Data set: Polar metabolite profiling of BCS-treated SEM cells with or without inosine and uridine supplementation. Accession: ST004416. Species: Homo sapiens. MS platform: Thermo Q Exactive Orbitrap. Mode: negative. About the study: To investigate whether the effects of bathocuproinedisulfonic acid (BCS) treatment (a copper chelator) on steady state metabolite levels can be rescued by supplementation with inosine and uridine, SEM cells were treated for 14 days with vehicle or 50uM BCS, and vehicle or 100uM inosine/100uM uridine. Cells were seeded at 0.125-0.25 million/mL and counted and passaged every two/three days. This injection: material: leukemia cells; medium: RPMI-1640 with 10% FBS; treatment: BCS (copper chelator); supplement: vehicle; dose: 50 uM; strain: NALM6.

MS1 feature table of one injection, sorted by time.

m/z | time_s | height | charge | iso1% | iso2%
356.976 | 797 | 5.1e4 | - | - | -
213.041 | 797 | 2.8e4 | - | - | -
333.841 | 797 | 2.4e4 | - | - | -
275.041 | 798 | 7.1e5 | 1 | 13 | -
433.063 | 798 | 8.6e4 | - | - | -
315.036 | 798 | 3.4e4 | - | - | -
228.024 | 798 | 2.8e4 | - | - | -
160.026 | 798 | 2.4e4 | - | - | -
175.018 | 800 | 6.5e4 | - | - | -
215.020 | 800 | 5.7e4 | - | - | -
183.001 | 800 | 3.3e4 | - | - | -
135.047 | 800 | 3.0e4 | - | - | -
424.054 | 800 | 2.9e4 | - | - | -
186.005 | 800 | 2.8e4 | - | - | -
244.988 | 800 | 2.8e4 | - | - | -
332.034 | 801 | 6.2e4 | - | - | -
318.047 | 801 | 4.9e4 | - | - | -
346.042 | 801 | 4.2e4 | - | - | -
305.015 | 801 | 3.9e4 | - | - | -
108.005 | 801 | 3.4e4 | - | - | -
184.026 | 801 | 3.2e4 | - | - | -
174.964 | 801 | 3.2e4 | - | - | -
165.032 | 801 | 3.0e4 | - | - | -
426.022 | 801 | 2.9e4 | - | - | -
211.002 | 801 | 2.6e4 | - | - | -
227.021 | 802 | 1.8e5 | - | - | -
224.907 | 802 | 4.4e4 | - | - | -
468.959 | 802 | 3.0e4 | - | - | -
243.180 | 802 | 2.8e4 | - | - | -
188.021 | 802 | 2.7e4 | - | - | -
203.021 | 803 | 3.2e4 | - | - | -
197.980 | 803 | 2.5e4 | - | - | -
197.010 | 804 | 1.3e5 | - | - | -
273.062 | 804 | 7.2e4 | - | - | -
126.987 | 804 | 3.9e4 | - | - | -
241.218 | 804 | 2.9e4 | - | - | -
291.072 | 806 | 6.3e4 | - | - | -
394.944 | 806 | 3.6e4 | - | - | -
428.933 | 806 | 3.5e4 | - | - | -
185.119 | 806 | 2.7e4 | - | - | -
126.906 | 806 | 2.6e4 | - | - | -
145.100 | 807 | 1.7e5 | - | - | -
403.052 | 807 | 4.1e4 | - | - | -
365.994 | 807 | 2.9e4 | - | - | -
377.037 | 808 | 4.5e4 | - | - | -
217.977 | 808 | 3.7e4 | - | - | -
215.986 | 808 | 2.7e4 | - | - | -
359.026 | 809 | 8.5e4 | - | - | -
151.053 | 809 | 3.2e4 | - | - | -
311.005 | 809 | 3.0e4 | - | - | -
157.027 | 809 | 2.9e4 | - | - | -
151.041 | 809 | 2.8e4 | - | - | -
175.087 | 809 | 2.7e4 | - | - | -
153.114 | 810 | 1.1e5 | - | - | -
477.052 | 810 | 3.3e4 | - | - | -
198.987 | 810 | 2.7e4 | - | - | -
215.998 | 810 | 2.6e4 | - | - | -
137.045 | 812 | 2.8e4 | - | - | -
312.036 | 812 | 2.6e4 | - | - | -
166.959 | 813 | 4.4e4 | - | - | -
260.013 | 813 | 3.0e4 | - | - | -
175.036 | 813 | 3.0e4 | - | - | -
210.932 | 813 | 2.5e4 | - | - | -
127.042 | 813 | 2.3e4 | - | - | -
269.030 | 814 | 4.3e4 | - | - | -
134.896 | 814 | 3.1e4 | - | - | -
203.057 | 814 | 3.0e4 | - | - | -
174.938 | 814 | 2.3e4 | - | - | -
228.014 | 814 | 2.3e4 | - | - | -
427.958 | 814 | 2.2e4 | - | - | -
315.000 | 815 | 6.0e4 | - | - | -
152.048 | 815 | 3.1e4 | - | - | -
269.131 | 815 | 2.8e4 | - | - | -
127.053 | 815 | 2.7e4 | - | - | -
111.030 | 815 | 2.7e4 | - | - | -
274.028 | 815 | 2.4e4 | - | - | -
259.010 | 816 | 2.4e5 | - | - | -
288.950 | 816 | 7.6e4 | - | - | -
393.031 | 816 | 6.6e4 | - | - | -
385.042 | 816 | 4.4e4 | - | - | -
395.047 | 816 | 3.5e4 | - | - | -
244.906 | 816 | 2.9e4 | - | - | -
121.001 | 816 | 2.2e4 | - | - | -
174.948 | 818 | 2.5e4 | - | - | -
188.021 | 818 | 2.5e4 | - | - | -
273.025 | 819 | 2.0e5 | - | - | -
206.047 | 819 | 3.3e4 | - | - | -
370.042 | 819 | 3.2e4 | - | - | -
479.049 | 819 | 2.6e4 | - | - | -
80.965 | 820 | 7.1e5 | - | - | -
336.058 | 820 | 1.7e5 | - | - | -
231.051 | 820 | 3.8e4 | - | - | -
220.147 | 820 | 3.3e4 | - | - | -
265.020 | 820 | 3.1e4 | - | - | -
197.997 | 821 | 4.0e4 | - | - | -
265.148 | 821 | 3.6e4 | - | - | -
156.003 | 821 | 3.0e4 | - | - | -
157.052 | 821 | 2.9e4 | - | - | -
381.031 | 821 | 2.9e4 | - | - | -
236.005 | 821 | 2.7e4 | - | - | -
